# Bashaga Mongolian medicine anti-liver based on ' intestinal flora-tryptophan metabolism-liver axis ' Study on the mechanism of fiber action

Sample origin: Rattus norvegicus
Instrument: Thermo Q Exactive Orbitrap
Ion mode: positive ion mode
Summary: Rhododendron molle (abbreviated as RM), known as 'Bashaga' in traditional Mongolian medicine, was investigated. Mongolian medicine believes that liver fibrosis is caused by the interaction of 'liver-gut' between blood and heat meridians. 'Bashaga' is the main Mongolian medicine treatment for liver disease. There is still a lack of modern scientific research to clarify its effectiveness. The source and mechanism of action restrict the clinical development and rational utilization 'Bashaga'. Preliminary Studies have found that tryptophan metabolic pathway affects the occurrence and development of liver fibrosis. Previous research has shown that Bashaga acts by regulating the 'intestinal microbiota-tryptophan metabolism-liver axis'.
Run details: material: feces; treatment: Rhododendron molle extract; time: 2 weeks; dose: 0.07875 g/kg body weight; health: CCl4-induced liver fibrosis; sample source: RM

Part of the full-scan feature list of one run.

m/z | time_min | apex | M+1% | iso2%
227.103 | 2.86 | 7.9e5 | - | -
154.086 | 2.86 | 7.7e5 | - | -
318.166 | 2.86 | 7.4e5 | - | -
238.107 | 2.86 | 7.0e5 | - | -
253.118 | 2.86 | 6.5e5 | - | -
230.102 | 2.86 | 6.3e5 | - | -
207.113 | 2.86 | 6.1e5 | - | -
269.113 | 2.86 | 6.1e5 | - | -
239.103 | 2.86 | 5.8e5 | - | -
270.145 | 2.86 | 5.7e5 | - | -
282.145 | 2.86 | 5.6e5 | - | -
210.076 | 2.86 | 5.6e5 | - | -
354.202 | 2.86 | 5.4e5 | - | -
128.071 | 2.86 | 5.3e5 | - | -
341.171 | 2.86 | 5.2e5 | - | -
310.176 | 2.86 | 5.0e5 | - | -
216.134 | 2.86 | 4.9e5 | - | -
265.118 | 2.86 | 4.4e5 | - | -
284.124 | 2.86 | 4.4e5 | - | -
127.039 | 2.86 | 4.3e5 | - | -
117.960 | 2.86 | 3.9e5 | - | -
309.145 | 2.86 | 3.8e5 | - | -
168.102 | 2.86 | 3.6e5 | - | -
180.065 | 2.86 | 3.4e5 | - | -
254.150 | 2.86 | 3.3e5 | - | -
280.129 | 2.86 | 3.3e5 | - | -
266.150 | 2.86 | 3.3e5 | - | -
330.166 | 2.86 | 3.2e5 | - | -
328.150 | 2.86 | 3.0e5 | - | -
325.139 | 2.86 | 2.9e5 | - | -
357.166 | 2.86 | 2.7e5 | - | -
281.113 | 2.86 | 2.7e5 | - | -
140.034 | 2.86 | 2.7e5 | - | -
129.055 | 2.86 | 2.5e5 | - | -
328.187 | 2.86 | 2.4e5 | - | -
382.197 | 2.86 | 2.4e5 | - | -
324.181 | 2.90 | 2.1e6 | - | -
251.139 | 2.90 | 1.5e6 | - | -
228.134 | 2.90 | 1.4e6 | - | -
281.150 | 2.90 | 1.4e6 | - | -
280.166 | 2.90 | 1.0e6 | - | -
217.155 | 2.90 | 9.5e5 | - | -
184.108 | 2.90 | 9.5e5 | - | -
254.139 | 2.90 | 8.0e5 | - | -
114.967 | 2.90 | 7.5e5 | - | -
323.160 | 2.90 | 3.3e5 | - | -
353.171 | 2.90 | 3.2e5 | - | -
167.057 | 2.94 | 2.5e6 | - | -
194.140 | 2.94 | 7.3e5 | - | -
181.134 | 2.94 | 6.7e5 | - | -
231.145 | 2.94 | 5.4e5 | - | -
241.155 | 2.94 | 5.4e5 | - | -
204.160 | 2.94 | 4.0e5 | - | -
513.308 | 2.94 | 4.0e5 | - | -
248.114 | 2.97 | 2.3e6 | - | -
208.133 | 2.97 | 1.3e6 | - | -
144.048 | 2.97 | 1.1e6 | - | -
200.092 | 2.97 | 9.5e5 | - | -
343.187 | 2.97 | 7.9e5 | - | -
234.124 | 2.97 | 7.8e5 | - | -
276.134 | 2.97 | 6.2e5 | - | -
279.134 | 2.97 | 6.2e5 | - | -
154.050 | 2.97 | 5.5e5 | - | -
238.144 | 2.97 | 4.9e5 | - | -
266.139 | 2.97 | 4.9e5 | - | -
272.161 | 2.97 | 4.8e5 | - | -
295.129 | 2.97 | 4.5e5 | - | -
259.165 | 2.97 | 4.4e5 | - | -
236.103 | 2.97 | 4.1e5 | - | -
214.108 | 2.97 | 3.6e5 | - | -
236.128 | 2.97 | 3.5e5 | - | -
311.124 | 2.97 | 3.4e5 | - | -
337.140 | 2.97 | 3.2e5 | - | -
277.118 | 2.97 | 2.5e5 | - | -
111.969 | 3.01 | 2.0e6 | - | -
149.060 | 3.01 | 1.9e6 | - | -
265.155 | 3.01 | 1.7e6 | - | -
103.055 | 3.01 | 1.3e6 | - | -
242.100 | 3.01 | 1.3e6 | - | -
227.995 | 3.01 | 1.2e6 | - | -
110.522 | 3.01 | 9.6e5 | - | -
148.112 | 3.01 | 8.4e5 | - | -
260.161 | 3.01 | 8.1e5 | - | -
199.144 | 3.01 | 8.1e5 | - | -
125.964 | 3.01 | 7.9e5 | - | -
219.113 | 3.01 | 6.6e5 | - | -
180.990 | 3.01 | 6.5e5 | - | -
301.176 | 3.01 | 5.9e5 | - | -
511.292 | 3.01 | 5.8e5 | - | -
263.139 | 3.01 | 5.4e5 | - | -
348.156 | 3.01 | 5.4e5 | - | -
116.071 | 3.01 | 5.3e5 | - | -
362.171 | 3.01 | 5.1e5 | - | -
221.092 | 3.01 | 5.0e5 | - | -
242.150 | 3.01 | 4.8e5 | - | -
350.171 | 3.01 | 4.7e5 | - | -
274.201 | 3.01 | 4.6e5 | - | -
206.118 | 3.01 | 4.6e5 | - | -
289.176 | 3.01 | 4.4e5 | - | -
355.150 | 3.01 | 4.3e5 | - | -
228.123 | 3.01 | 4.2e5 | - | -
315.192 | 3.01 | 4.0e5 | - | -
294.181 | 3.01 | 3.8e5 | - | -
338.171 | 3.01 | 3.8e5 | - | -
290.171 | 3.01 | 3.5e5 | - | -
249.123 | 3.01 | 3.4e5 | - | -
282.181 | 3.01 | 3.4e5 | - | -
360.213 | 3.01 | 3.4e5 | - | -
307.165 | 3.01 | 3.3e5 | - | -
320.161 | 3.01 | 3.1e5 | - | -
364.223 | 3.01 | 3.0e5 | - | -
220.109 | 3.01 | 3.0e5 | - | -
352.187 | 3.01 | 2.5e5 | - | -
288.192 | 3.01 | 2.4e5 | - | -
324.156 | 3.01 | 2.3e5 | - | -
133.927 | 3.01 | 2.2e5 | - | -
322.176 | 3.01 | 2.2e5 | - | -
138.980 | 3.01 | 2.2e5 | - | -
255.134 | 3.04 | 2.2e6 | 12 | -
202.108 | 3.04 | 1.3e6 | - | -
233.150 | 3.04 | 1.2e6 | - | -
189.124 | 3.04 | 9.9e5 | - | -
184.097 | 3.04 | 8.5e5 | - | -
198.113 | 3.04 | 8.1e5 | - | -
339.192 | 3.04 | 7.7e5 | - | -
140.071 | 3.04 | 7.6e5 | - | -
255.170 | 3.04 | 5.8e5 | - | -
218.093 | 3.04 | 5.6e5 | - | -
216.123 | 3.04 | 5.5e5 | - | -
293.150 | 3.04 | 5.3e5 | - | -
280.155 | 3.04 | 5.2e5 | - | -
235.144 | 3.04 | 5.2e5 | - | -
233.129 | 3.04 | 5.2e5 | - | -
267.170 | 3.04 | 4.8e5 | - | -
211.144 | 3.04 | 4.7e5 | - | -
291.134 | 3.04 | 3.6e5 | - | -
337.176 | 3.04 | 3.3e5 | - | -
362.208 | 3.04 | 3.2e5 | - | -
286.176 | 3.04 | 3.1e5 | - | -
252.160 | 3.04 | 2.7e5 | - | -
318.145 | 3.04 | 2.0e5 | - | -
366.202 | 3.04 | 1.6e5 | - | -
257.186 | 3.08 | 9.9e5 | - | -
314.207 | 3.08 | 8.1e5 | - | -
250.201 | 3.08 | 5.7e5 | - | -
254.102 | 3.08 | 5.5e5 | - | -
183.077 | 3.08 | 3.6e5 | - | -
156.102 | 3.08 | 2.7e5 | - | -
391.187 | 3.08 | 2.6e5 | - | -
292.129 | 3.08 | 2.6e5 | - | -
206.045 | 3.11 | 2.1e6 | - | -
231.171 | 3.11 | 1.4e6 | - | -
110.522 | 3.11 | 1.1e6 | - | -
303.006 | 3.11 | 1.0e6 | - | -
183.102 | 3.11 | 6.3e5 | - | -
207.077 | 3.11 | 6.0e5 | - | -
281.186 | 3.11 | 5.8e5 | - | -
313.140 | 3.11 | 5.8e5 | - | -
381.227 | 3.11 | 5.3e5 | - | -
346.115 | 3.11 | 4.8e5 | - | -
304.187 | 3.11 | 4.3e5 | - | -
165.091 | 3.11 | 3.2e5 | - | -
191.070 | 3.11 | 2.2e5 | - | -
282.170 | 3.11 | 1.9e5 | - | -
146.060 | 3.15 | 1.7e6 | - | -
311.160 | 3.15 | 1.1e6 | - | -
230.048 | 3.15 | 9.4e5 | - | -
261.145 | 3.15 | 7.9e5 | - | -
146.118 | 3.15 | 7.1e5 | - | -
305.171 | 3.15 | 6.3e5 | - | -
102.014 | 3.15 | 4.7e5 | - | -
324.217 | 3.15 | 4.3e5 | - | -
285.181 | 3.15 | 4.0e5 | - | -
305.150 | 3.15 | 3.8e5 | - | -
288.181 | 3.15 | 3.6e5 | - | -
170.060 | 3.15 | 3.6e5 | - | -
132.081 | 3.15 | 3.0e5 | - | -
181.978 | 3.15 | 2.7e5 | - | -
338.207 | 3.15 | 2.4e5 | - | -
368.218 | 3.15 | 2.1e5 | - | -
385.176 | 3.18 | 2.4e6 | - | -
237.160 | 3.18 | 2.3e6 | 12 | -
234.124 | 3.18 | 2.2e6 | - | -
171.993 | 3.18 | 2.0e6 | - | -
319.165 | 3.18 | 1.9e6 | 20 | -
220.155 | 3.18 | 1.8e6 | - | -
125.987 | 3.18 | 1.7e6 | - | -
172.957 | 3.18 | 1.4e6 | - | -
249.160 | 3.18 | 1.3e6 | - | -
248.149 | 3.18 | 1.3e6 | - | -
335.160 | 3.18 | 1.1e6 | - | -
167.013 | 3.18 | 1.0e6 | - | -
190.134 | 3.18 | 9.9e5 | - | -
134.097 | 3.18 | 9.8e5 | - | -
115.964 | 3.18 | 9.3e5 | - | -
321.181 | 3.18 | 9.0e5 | - | -
168.066 | 3.18 | 8.6e5 | - | -
311.197 | 3.18 | 8.5e5 | - | -
199.975 | 3.18 | 7.5e5 | - | -
383.182 | 3.18 | 6.2e5 | - | -
178.991 | 3.18 | 6.1e5 | - | -
195.994 | 3.18 | 5.6e5 | - | -
174.954 | 3.18 | 5.2e5 | - | -
100.511 | 3.18 | 5.1e5 | - | -
265.082 | 3.18 | 4.6e5 | - | -
457.197 | 3.18 | 3.8e5 | - | -
199.988 | 3.18 | 3.7e5 | - | -
187.108 | 3.18 | 3.7e5 | - | -
262.165 | 3.18 | 3.6e5 | - | -
222.149 | 3.18 | 3.5e5 | - | -
138.480 | 3.18 | 3.2e5 | - | -
287.139 | 3.18 | 3.0e5 | - | -
351.192 | 3.18 | 2.9e5 | - | -
338.196 | 3.18 | 2.6e5 | - | -
334.176 | 3.18 | 2.5e5 | - | -
291.170 | 3.18 | 2.4e5 | - | -
277.155 | 3.18 | 2.4e5 | - | -
328.223 | 3.18 | 2.3e5 | - | -
154.997 | 3.18 | 2.2e5 | - | -
296.186 | 3.18 | 2.2e5 | - | -
125.060 | 3.18 | 2.1e5 | - | -
356.218 | 3.18 | 1.8e5 | - | -
150.055 | 3.18 | 1.8e5 | - | -
261.123 | 3.18 | 1.6e5 | - | -
180.102 | 3.22 | 2.2e6 | - | -
260.103 | 3.22 | 8.2e5 | - | -
333.181 | 3.22 | 6.4e5 | - | -
321.145 | 3.22 | 3.0e5 | - | -
280.082 | 3.22 | 2.8e5 | - | -
225.160 | 3.22 | 2.0e5 | - | -
286.144 | 3.26 | 7.7e5 | - | -
388.254 | 3.26 | 6.2e5 | - | -
349.175 | 3.26 | 5.7e5 | - | -
247.108 | 3.26 | 3.7e5 | - | -
371.228 | 3.26 | 3.4e5 | - | -
285.124 | 3.26 | 2.8e5 | - | -
245.186 | 3.29 | 7.5e5 | - | -
498.281 | 3.29 | 3.2e5 | - | -
417.202 | 3.29 | 1.8e5 | - | -
275.139 | 3.33 | 2.3e6 | - | -
302.196 | 3.33 | 1.5e6 | - | -
432.280 | 3.33 | 1.5e6 | - | -
144.045 | 3.33 | 7.0e5 | - | -
371.316 | 3.33 | 5.1e5 | - | -
247.144 | 3.33 | 3.7e5 | - | -
158.523 | 3.33 | 3.1e5 | - | -
106.066 | 3.33 | 3.0e5 | - | -
306.181 | 3.33 | 2.5e5 | - | -
281.100 | 3.33 | 2.4e5 | - | -
277.144 | 3.33 | 1.5e5 | - | -
469.033 | 3.36 | 1.7e6 | - | -
134.060 | 3.36 | 1.6e6 | - | -
230.042 | 3.36 | 1.5e6 | - | -
307.985 | 3.36 | 1.5e6 | - | -
161.047 | 3.36 | 8.7e5 | - | -
148.039 | 3.36 | 7.6e5 | - | -
194.118 | 3.36 | 6.6e5 | - | -
299.127 | 3.36 | 5.9e5 | - | -
214.086 | 3.36 | 5.9e5 | - | -
283.201 | 3.36 | 5.5e5 | - | -
248.139 | 3.36 | 4.8e5 | - | -
257.001 | 3.36 | 4.5e5 | - | -
313.163 | 3.36 | 3.3e5 | - | -
231.113 | 3.40 | 2.2e6 | - | -
278.196 | 3.40 | 2.1e6 | 11 | -
196.017 | 3.40 | 1.9e6 | - | -
520.281 | 3.40 | 1.7e6 | - | -
279.170 | 3.40 | 1.5e6 | - | -
344.033 | 3.40 | 1.4e6 | - | -
114.092 | 3.40 | 1.3e6 | - | -
322.201 | 3.40 | 1.3e6 | - | -
155.991 | 3.40 | 1.1e6 | - | -
173.539 | 3.40 | 1.1e6 | - | -
317.138 | 3.40 | 1.0e6 | - | -
161.012 | 3.40 | 9.5e5 | - | -
287.034 | 3.40 | 9.3e5 | - | -
349.012 | 3.40 | 9.1e5 | - | -
138.055 | 3.40 | 8.9e5 | - | -
354.145 | 3.40 | 8.8e5 | - | -
311.147 | 3.40 | 8.6e5 | - | -
158.097 | 3.40 | 8.3e5 | - | -
375.191 | 3.40 | 8.3e5 | - | -
225.149 | 3.40 | 7.9e5 | - | -
315.169 | 3.40 | 7.8e5 | - | -
166.991 | 3.40 | 7.5e5 | - | -
153.993 | 3.40 | 6.1e5 | - | -
167.999 | 3.40 | 6.0e5 | - | -
111.985 | 3.40 | 5.8e5 | - | -
112.967 | 3.40 | 5.5e5 | - | -
236.164 | 3.40 | 5.3e5 | - | -
158.986 | 3.40 | 5.1e5 | - | -
289.155 | 3.40 | 5.0e5 | - | -
316.212 | 3.40 | 4.5e5 | - | -
323.196 | 3.40 | 4.5e5 | - | -
251.175 | 3.40 | 4.5e5 | - | -
355.223 | 3.40 | 4.1e5 | - | -
289.118 | 3.40 | 4.0e5 | - | -
308.243 | 3.40 | 4.0e5 | - | -
137.988 | 3.40 | 4.0e5 | - | -
246.170 | 3.40 | 3.8e5 | - | -
167.982 | 3.40 | 3.6e5 | - | -
364.221 | 3.40 | 3.5e5 | - | -
111.522 | 3.40 | 3.3e5 | - | -
155.987 | 3.40 | 3.3e5 | - | -
336.192 | 3.40 | 3.0e5 | - | -
273.062 | 3.40 | 2.5e5 | - | -
360.238 | 3.40 | 2.5e5 | - | -
380.218 | 3.40 | 2.5e5 | - | -
434.257 | 3.40 | 2.1e5 | - | -
333.133 | 3.43 | 9.9e5 | - | -
130.154 | 3.43 | 7.9e5 | - | -
199.975 | 3.43 | 5.3e5 | - | -
297.112 | 3.43 | 4.9e5 | - | -
315.123 | 3.43 | 4.6e5 | - | -
178.050 | 3.43 | 2.8e5 | - | -
306.191 | 3.47 | 2.1e6 | - | -
243.123 | 3.47 | 1.1e6 | - | -
637.287 | 3.47 | 9.8e5 | 29 | -
283.115 | 3.47 | 7.2e5 | - | -
222.076 | 3.47 | 5.7e5 | - | -
482.286 | 3.47 | 4.1e5 | - | -
253.180 | 3.47 | 3.9e5 | - | -
176.071 | 3.47 | 2.0e5 | - | -
163.112 | 3.51 | 2.4e6 | - | -
195.138 | 3.51 | 2.4e6 | - | -
209.117 | 3.51 | 2.1e6 | - | -
191.107 | 3.51 | 2.1e6 | - | -
267.120 | 3.51 | 1.9e6 | 10 | -
121.102 | 3.51 | 1.8e6 | - | -
437.171 | 3.51 | 1.8e6 | - | -
213.149 | 3.51 | 1.7e6 | - | -
336.238 | 3.51 | 1.7e6 | - | -
411.288 | 3.51 | 1.3e6 | 26 | -
462.289 | 3.51 | 1.1e6 | - | -
405.225 | 3.51 | 1.1e6 | - | -
181.122 | 3.51 | 9.9e5 | - | -
177.128 | 3.51 | 7.9e5 | - | -
475.339 | 3.51 | 7.8e5 | - | -
150.059 | 3.51 | 6.6e5 | - | -
515.192 | 3.51 | 6.2e5 | - | -
248.165 | 3.51 | 5.5e5 | - | -
269.137 | 3.51 | 4.6e5 | - | -
254.048 | 3.51 | 4.0e5 | - | -
429.246 | 3.51 | 3.5e5 | - | -
150.027 | 3.51 | 3.1e5 | - | -
701.493 | 3.54 | 2.3e6 | - | -
484.302 | 3.54 | 1.0e6 | 29 | -
251.164 | 3.54 | 7.1e5 | - | -
144.175 | 3.54 | 7.1e5 | - | -
417.157 | 3.54 | 4.9e5 | - | -
252.160 | 3.54 | 4.0e5 | - | -
792.595 | 3.58 | 2.3e6 | 42 | -
814.577 | 3.58 | 2.0e6 | - | -
133.101 | 3.58 | 1.3e6 | - | -
905.680 | 3.58 | 1.3e6 | - | -
611.344 | 3.58 | 1.1e6 | - | -
128.050 | 3.58 | 9.7e5 | - | -
250.180 | 3.58 | 7.5e5 | - | -
167.107 | 3.58 | 5.4e5 | - | -
409.272 | 3.58 | 4.8e5 | - | -
256.118 | 3.58 | 4.6e5 | - | -
225.123 | 3.58 | 4.2e5 | - | -
367.248 | 3.58 | 3.7e5 | - | -
260.222 | 3.58 | 3.1e5 | - | -
271.154 | 3.58 | 2.7e5 | - | -
509.886 | 3.61 | 2.2e6 | 57 | -
211.133 | 3.61 | 2.2e6 | - | -
179.107 | 3.61 | 1.3e6 | - | -
927.662 | 3.61 | 1.2e6 | 52 | -
338.069 | 3.61 | 1.2e6 | - | -
363.217 | 3.61 | 1.1e6 | - | -
225.112 | 3.61 | 9.7e5 | - | -
174.055 | 3.61 | 8.4e5 | - | -
138.995 | 3.61 | 8.0e5 | - | -
279.159 | 3.61 | 7.3e5 | - | -
466.291 | 3.61 | 7.3e5 | - | -
165.091 | 3.61 | 6.8e5 | - | -
470.265 | 3.61 | 6.8e5 | - | -
209.154 | 3.61 | 6.4e5 | - | -
161.096 | 3.61 | 5.9e5 | - | -
135.081 | 3.61 | 5.6e5 | - | -
164.070 | 3.61 | 5.0e5 | - | -
189.091 | 3.61 | 5.0e5 | - | -
137.096 | 3.61 | 4.8e5 | - | -
307.165 | 3.61 | 4.4e5 | - | -
265.191 | 3.61 | 4.3e5 | - | -
401.287 | 3.61 | 4.2e5 | - | -
223.097 | 3.61 | 4.1e5 | - | -
217.122 | 3.61 | 4.1e5 | - | -
283.154 | 3.61 | 4.0e5 | - | -
576.437 | 3.61 | 3.8e5 | - | -
227.164 | 3.61 | 3.8e5 | - | -
109.522 | 3.61 | 3.8e5 | - | -
480.304 | 3.61 | 3.3e5 | - | -
153.091 | 3.61 | 2.9e5 | - | -
177.091 | 3.61 | 2.8e5 | - | -
667.297 | 3.61 | 2.7e5 | - | -
105.070 | 3.61 | 2.2e5 | - | -
349.237 | 3.65 | 2.3e6 | 27 | -
651.302 | 3.65 | 2.2e6 | 36 | -
